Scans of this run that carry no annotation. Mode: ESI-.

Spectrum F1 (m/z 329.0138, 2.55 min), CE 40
• 108.8570 <320>
• 111.0088 <458>
• 149.8331 <336>
• 167.0355 <325>
• 191.0212 <850>
• 196.0199 <305>
• 214.2036 <307>
• 214.9291 <364>
• 300.9975 <999>

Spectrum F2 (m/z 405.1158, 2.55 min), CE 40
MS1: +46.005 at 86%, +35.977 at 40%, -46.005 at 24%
• 78.8857 <299>
• 85.8904 <299>
• 89.0228 <332>
• 103.9069 <283>
• 111.0115 <317>
• 111.0201 <999>
• 299.7657 <335>
• 300.9818 <421>
• 341.3388 <308>
• 354.3758 <361>
• 398.2521 <325>
• 398.4837 <339>

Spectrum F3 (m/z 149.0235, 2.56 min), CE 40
• 53.6464 <544>
• 62.4042 <999>
• 85.8125 <655>
• 103.1317 <699>

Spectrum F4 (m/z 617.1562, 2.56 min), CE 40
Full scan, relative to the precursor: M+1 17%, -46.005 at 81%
• 60.9332 <200>
• 182.9233 <222>
• 217.1437 <879>
• 217.1705 <999>
• 258.7841 <225>
• 300.9814 <514>

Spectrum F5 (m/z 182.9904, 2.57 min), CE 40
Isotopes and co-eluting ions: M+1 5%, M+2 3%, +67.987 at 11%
• 71.0126 <353>
• 115.0025 <999>
• 168.0057 <36>

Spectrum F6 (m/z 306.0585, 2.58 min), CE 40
• 61.9876 <380>
• 65.0641 <96>
• 98.0007 <396>
• 128.0351 <161>
• 143.0465 <301>
• 201.9293 <105>
• 215.8818 <999>
• 272.0916 <183>
• 283.1706 <108>
• 298.0069 <114>
• 300.9852 <295>

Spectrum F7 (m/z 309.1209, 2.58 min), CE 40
• 59.0131 <112>
• 126.9484 <159>
• 146.0827 <235>
• 182.8124 <111>
• 211.1513 <108>
• 217.1213 <167>
• 217.2640 <999>
• 300.9808 <179>
• 301.0502 <114>
• 309.1168 <916>

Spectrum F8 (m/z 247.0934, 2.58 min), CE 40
• 88.0393 <252>
• 172.9780 <146>
• 200.9734 <180>
• 216.9371 <999>
• 247.0951 <270>

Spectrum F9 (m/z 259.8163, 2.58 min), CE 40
• 55.9894 <164>
• 93.0339 <144>
• 119.0507 <453>
• 128.0354 <334>
• 130.0875 <228>
• 172.1412 <132>
• 180.0664 <741>
• 199.0087 <385>
• 216.9240 <343>
• 221.8418 <999>
• 223.8432 <529>

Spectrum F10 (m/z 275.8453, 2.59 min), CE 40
• 125.8743 <193>
• 160.8299 <221>
• 160.8413 <999>
• 164.0327 <185>
• 186.0241 <899>
• 232.0259 <251>
• 248.0269 <676>
• 275.8494 <798>

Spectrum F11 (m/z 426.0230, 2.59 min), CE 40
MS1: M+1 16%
• 50.9038 <191>
• 78.9585 <795>
• 134.0469 <368>
• 158.9257 <384>
• 216.9865 <831>
• 217.0132 <999>
• 300.9910 <621>
• 423.8777 <228>
• 426.0277 <629>

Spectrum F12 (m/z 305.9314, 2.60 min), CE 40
• 61.9875 <397>
• 62.9588 <178>
• 98.0007 <739>
• 116.0709 <169>
• 126.9484 <222>
• 128.0353 <458>
• 143.0464 <377>
• 245.1613 <167>
• 254.0807 <228>
• 272.0925 <316>
• 301.0005 <999>

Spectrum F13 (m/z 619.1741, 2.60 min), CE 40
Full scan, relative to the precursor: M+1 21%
• 115.0036 <228>
• 120.0969 <161>
• 275.7214 <136>
• 300.9928 <999>
• 302.9733 <152>

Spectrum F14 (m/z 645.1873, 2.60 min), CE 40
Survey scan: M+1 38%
• 81.0469 <415>
• 147.9565 <339>
• 286.1880 <333>
• 301.0036 <999>
• 361.2560 <401>

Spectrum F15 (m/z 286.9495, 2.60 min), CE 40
• 50.9686 <126>
• 115.0033 <189>
• 136.0706 <139>
• 157.0782 <163>
• 198.9713 <244>
• 217.8903 <999>
• 226.9534 <148>
• 241.0851 <370>
• 286.9530 <171>

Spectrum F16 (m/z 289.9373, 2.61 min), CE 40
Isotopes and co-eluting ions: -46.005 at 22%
• 120.8420 <142>
• 185.9610 <157>
• 214.2439 <150>
• 217.0185 <999>
• 217.0446 <293>
• 289.9347 <153>

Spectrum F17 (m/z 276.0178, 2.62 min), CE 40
• 102.9485 <204>
• 130.0880 <170>
• 160.8414 <999>
• 164.0332 <205>
• 186.0217 <876>
• 195.8795 <287>
• 219.7684 <275>
• 219.7952 <576>
• 232.0249 <314>
• 238.2566 <147>
• 240.7678 <161>
• 240.8804 <180>
• 241.1465 <150>
• 248.0264 <422>

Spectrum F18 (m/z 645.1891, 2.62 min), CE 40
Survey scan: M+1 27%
• 203.0133 <113>
• 216.2582 <999>
• 267.9303 <111>
• 300.9857 <309>

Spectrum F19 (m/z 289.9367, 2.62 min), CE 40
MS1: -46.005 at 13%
• 62.3978 <127>
• 62.4010 <139>
• 64.9090 <79>
• 87.3026 <89>
• 89.2303 <91>
• 103.9194 <82>
• 118.3186 <92>
• 163.2930 <82>
• 215.4436 <999>

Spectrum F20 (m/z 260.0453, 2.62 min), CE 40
• 79.9566 <256>
• 93.0344 <173>
• 119.0505 <592>
• 128.0358 <481>
• 130.0872 <297>
• 143.9868 <129>
• 163.0408 <155>
• 165.8936 <131>
• 180.0661 <860>
• 199.0087 <485>
• 215.0038 <182>
• 217.7818 <304>
• 217.8078 <597>
• 221.8420 <999>
• 223.8425 <479>
• 230.0355 <131>

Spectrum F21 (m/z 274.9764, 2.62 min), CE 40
• 115.0037 <252>
• 136.9852 <216>
• 138.9997 <999>
• 158.9518 <243>
• 192.9299 <268>
• 206.9909 <654>
• 255.9726 <168>

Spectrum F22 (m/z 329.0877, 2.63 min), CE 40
• 92.0697 <647>
• 93.9242 <667>
• 111.0082 <606>
• 126.9481 <999>
• 167.0360 <844>
• 191.0198 <894>
• 214.9296 <634>
• 300.9776 <768>

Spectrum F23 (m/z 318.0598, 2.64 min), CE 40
• 71.0133 <98>
• 95.9755 <93>
• 115.0039 <322>
• 215.8895 <999>
• 221.8441 <192>
• 300.9718 <98>
• 301.0027 <192>
• 313.1494 <97>

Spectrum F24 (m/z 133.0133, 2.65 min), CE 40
• 62.0123 <708>
• 62.3862 <999>
• 112.4769 <664>
• 115.6572 <816>

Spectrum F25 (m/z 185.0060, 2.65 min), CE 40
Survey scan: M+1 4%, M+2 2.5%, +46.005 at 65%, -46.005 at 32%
• 57.9745 <62>
• 73.0283 <310>
• 99.0081 <38>
• 117.0182 <999>
• 131.0203 <40>
• 140.9005 <51>
• 140.9446 <40>
• 156.8954 <55>
• 156.9987 <127>
• 159.0153 <34>
• 185.0067 <39>

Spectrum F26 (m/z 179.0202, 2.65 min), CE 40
• 59.0126 <91>
• 71.0126 <67>
• 87.0083 <35>
• 89.0239 <46>
• 90.9969 <400>
• 91.0219 <34>
• 92.9946 <81>
• 122.9595 <37>
• 134.9869 <999>
• 136.0145 <81>
• 150.9529 <116>
• 161.0466 <42>
• 164.0125 <30>
• 179.0222 <241>

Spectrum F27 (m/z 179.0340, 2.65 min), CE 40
• 59.0126 <98>
• 71.0127 <71>
• 87.0084 <33>
• 89.0239 <52>
• 90.9969 <381>
• 92.9945 <84>
• 122.9591 <36>
• 134.9869 <999>
• 136.0144 <69>
• 150.9530 <95>
• 151.0040 <31>
• 161.0468 <38>
• 179.0368 <88>

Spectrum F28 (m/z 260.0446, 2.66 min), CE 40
• 77.8855 <112>
• 79.9566 <219>
• 93.0342 <197>
• 118.8655 <146>
• 119.0491 <936>
• 128.0355 <377>
• 130.0873 <323>
• 180.0658 <999>
• 199.0090 <516>
• 215.0039 <257>
• 216.8921 <127>
• 216.9396 <166>
• 221.8413 <948>
• 223.8430 <504>
• 232.0538 <198>

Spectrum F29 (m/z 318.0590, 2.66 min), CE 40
• 59.0417 <219>
• 115.0036 <582>
• 143.0468 <242>
• 216.7887 <999>
• 216.8157 <830>
• 221.8451 <366>
• 240.9012 <211>
• 300.9994 <335>

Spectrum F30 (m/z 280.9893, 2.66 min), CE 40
• 71.0132 <364>
• 82.9229 <254>
• 87.0084 <548>
• 139.0020 <999>
• 150.9840 <278>
• 161.0468 <282>
• 176.9794 <360>
• 213.0040 <431>
• 216.9243 <525>

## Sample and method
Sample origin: Triticum aestivum
Instrument: Thermo Q Exactive HF-X Orbitrap
Preparation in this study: Grains (100 mg) ground in liquid nitrogen, extracted with 80% methanol, diluted to 53% methanol. Hypersil Gold C18 column, 12-min gradient, Q Exactive HF-X, positive and negative polarity.
Study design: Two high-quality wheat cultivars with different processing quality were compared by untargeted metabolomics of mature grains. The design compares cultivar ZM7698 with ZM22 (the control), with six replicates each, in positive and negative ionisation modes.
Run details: material: grain; strain: Zhoumai 22; method: negative polarity, C18; extract: 80% methanol
Study: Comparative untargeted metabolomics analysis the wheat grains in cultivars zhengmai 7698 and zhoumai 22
